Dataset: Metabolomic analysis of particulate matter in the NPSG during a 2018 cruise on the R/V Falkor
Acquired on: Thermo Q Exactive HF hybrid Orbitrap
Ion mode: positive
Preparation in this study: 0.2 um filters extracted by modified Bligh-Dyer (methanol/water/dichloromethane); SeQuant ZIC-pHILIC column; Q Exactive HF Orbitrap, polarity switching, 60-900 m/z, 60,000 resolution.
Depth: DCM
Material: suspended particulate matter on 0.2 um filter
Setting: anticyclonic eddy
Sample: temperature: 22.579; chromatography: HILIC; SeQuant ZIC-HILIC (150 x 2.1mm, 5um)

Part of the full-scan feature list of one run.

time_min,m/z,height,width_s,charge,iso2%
18.52,278.212,4.7e4,40,-,-
18.52,185.154,4.1e4,16,-,-
18.55,101.985,7.8e4,373,-,-
18.57,94.546,2.6e5,68,-,-
18.57,173.081,3.9e4,36,-,-
18.61,168.044,1.5e5,379,-,-
18.61,239.985,9.8e4,233,-,-
18.63,284.988,9.5e4,336,-,-
18.63,95.049,6.0e4,11,-,-
18.63,60.058,4.4e4,47,-,-
18.63,239.964,4.2e4,53,-,-
18.66,127.112,3.9e4,92,-,-
18.67,152.082,4.1e4,107,-,-
18.69,309.041,1.3e5,69,-,-
18.69,183.078,4.4e4,39,-,-
18.69,397.972,4.1e4,73,-,-
18.69,128.071,4.1e4,102,-,-
18.69,83.050,4.1e4,18,-,-
18.73,143.030,6.1e4,100,-,-
18.75,182.024,1.7e5,297,-,-
18.78,367.094,1.5e5,50,-,-
18.78,411.989,5.3e4,77,-,-
18.80,158.165,4.0e4,100,-,-
18.84,95.050,7.5e4,9,-,-
18.86,125.020,4.5e4,151,-,-
18.90,183.033,4.1e4,16,-,-
18.93,316.175,3.8e4,50,-,-
18.95,104.908,5.3e4,267,-,-
18.95,178.123,4.4e4,81,-,-
18.95,212.938,4.0e4,79,-,-
18.95,316.212,3.8e4,74,-,-
18.96,251.128,3.9e4,9,-,-
19.08,138.055,3.8e4,16,-,-
19.15,186.961,3.9e4,64,-,-
19.21,140.997,6.4e4,79,-,-
19.21,224.037,4.3e4,86,-,-
19.22,237.987,2.6e5,225,-,-
19.22,126.103,9.0e4,5,-,-
19.22,112.087,5.1e4,102,-,-
19.22,220.990,4.8e4,12,-,-
19.22,138.066,4.3e4,16,-,-
19.22,117.103,3.9e4,11,-,-
19.22,198.149,3.8e4,30,-,-
19.24,157.028,2.2e5,370,-,-
19.24,173.993,1.3e5,127,-,-
19.24,154.948,6.8e4,13,-,-
19.24,184.057,6.3e4,277,-,-
19.24,345.916,4.9e4,40,-,-
19.24,260.912,4.5e4,5,-,-
19.24,87.045,4.4e4,12,-,-
19.24,165.113,4.3e4,9,-,-
19.24,227.212,4.1e4,20,-,-
19.30,112.062,4.0e4,38,-,-
19.30,132.965,3.8e4,42,-,-
19.33,72.081,2.6e5,425,-,-
19.33,238.988,9.3e4,229,-,-
19.33,121.065,4.2e4,71,-,-
19.33,278.212,4.0e4,41,-,-
19.34,167.013,1.7e5,303,-,-
19.34,153.033,1.3e5,369,-,-
19.34,95.049,6.7e4,15,-,-
19.34,125.986,5.4e4,202,-,-
19.34,136.022,4.5e4,61,-,-
19.34,177.055,4.0e4,74,-,-
19.40,94.546,2.3e5,27,-,-
19.40,253.965,8.0e4,170,-,-
19.42,273.133,4.1e4,73,-,-
19.44,173.081,3.8e4,37,-,-
19.50,211.096,4.9e4,5,-,-
19.50,237.954,4.6e4,54,-,-
19.51,128.019,4.8e4,138,-,-
19.53,102.067,4.1e4,38,-,-
19.53,198.149,3.8e4,18,-,-
19.54,116.002,2.7e5,336,-,-
19.54,236.953,9.9e4,54,-,-
19.54,411.989,4.2e4,27,-,-
19.57,152.039,4.0e4,82,-,-
19.57,177.091,3.9e4,18,-,-
19.62,277.199,4.1e4,17,-,-
19.63,101.026,1.5e5,199,-,-
19.63,142.048,4.5e4,14,-,-
19.63,141.006,4.5e4,35,-,-
19.66,102.022,1.8e5,256,-,-
19.66,158.027,4.3e4,33,-,-
19.66,85.065,4.0e4,21,-,-
19.68,94.546,2.4e5,27,-,-
19.68,118.035,1.8e5,158,-,-
19.68,152.036,1.0e5,329,-,-
19.68,303.959,7.6e4,38,-,-
19.68,158.165,3.9e4,46,-,-
19.69,183.138,3.8e4,8,-,-
19.71,222.024,4.7e4,79,-,-
19.72,238.951,4.9e4,44,-,-
19.72,143.040,4.6e4,120,-,-
19.77,83.015,1.7e5,379,-,-
19.77,302.925,7.9e4,40,-,-
19.79,95.049,6.3e4,14,-,-
19.86,223.987,1.2e5,62,-,-
19.86,267.977,8.2e4,68,-,-
19.86,368.897,7.1e4,19,-,-
